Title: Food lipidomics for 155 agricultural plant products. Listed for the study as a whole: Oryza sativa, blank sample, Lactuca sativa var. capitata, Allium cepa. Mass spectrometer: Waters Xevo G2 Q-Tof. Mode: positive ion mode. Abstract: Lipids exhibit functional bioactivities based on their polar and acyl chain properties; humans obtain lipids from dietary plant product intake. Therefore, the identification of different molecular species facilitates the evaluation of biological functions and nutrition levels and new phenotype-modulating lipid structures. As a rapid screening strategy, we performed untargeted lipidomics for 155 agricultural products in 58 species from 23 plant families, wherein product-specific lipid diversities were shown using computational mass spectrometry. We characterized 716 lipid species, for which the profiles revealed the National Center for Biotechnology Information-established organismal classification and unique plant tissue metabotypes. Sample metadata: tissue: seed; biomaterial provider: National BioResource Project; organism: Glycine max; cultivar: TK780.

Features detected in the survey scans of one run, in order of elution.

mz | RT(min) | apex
381.0778 | 0.23 | 6.7e3
317.1125 | 0.25 | 4.8e3
283.0931 | 0.25 | 2.7e3
104.1075 | 0.27 | 5.4e4
455.0721 | 0.27 | 2.0e4
156.0430 | 0.27 | 5.6e3
138.0555 | 0.27 | 4.7e3
195.1230 | 0.27 | 4.5e3
325.1099 | 0.27 | 2.5e3
136.0617 | 0.29 | 6.1e3
151.0972 | 0.29 | 3.7e3
471.0673 | 0.29 | 2.5e3
293.0203 | 0.30 | 9.7e3
433.1119 | 0.31 | 9.8e3
365.1032 | 0.31 | 5.2e3
268.1025 | 0.31 | 4.6e3
417.1164 | 0.33 | 1.0e4
440.2479 | 0.33 | 3.6e3
255.0653 | 0.35 | 3.5e4
285.0753 | 0.35 | 4.3e3
271.0596 | 0.37 | 1.5e4
171.1490 | 0.37 | 4.8e3
272.0618 | 0.38 | 3.4e3
211.1336 | 0.45 | 2.7e3
228.1961 | 0.46 | 1.1e4
279.1612 | 0.46 | 2.5e3
227.1266 | 0.61 | 2.6e3
144.9827 | 0.79 | 3.4e3
279.1603 | 0.93 | 3.2e3
227.1283 | 0.95 | 2.9e3
205.0867 | 1.06 | 2.7e3
279.1579 | 1.13 | 3.9e3
211.1333 | 1.26 | 2.6e3
267.1688 | 1.29 | 2.7e3
227.1271 | 1.30 | 3.8e3
279.1587 | 1.30 | 1.2e4
149.0239 | 1.32 | 6.8e3
205.0867 | 1.35 | 4.7e3
519.3248 | 1.39 | 2.6e3
518.3218 | 1.40 | 7.6e3
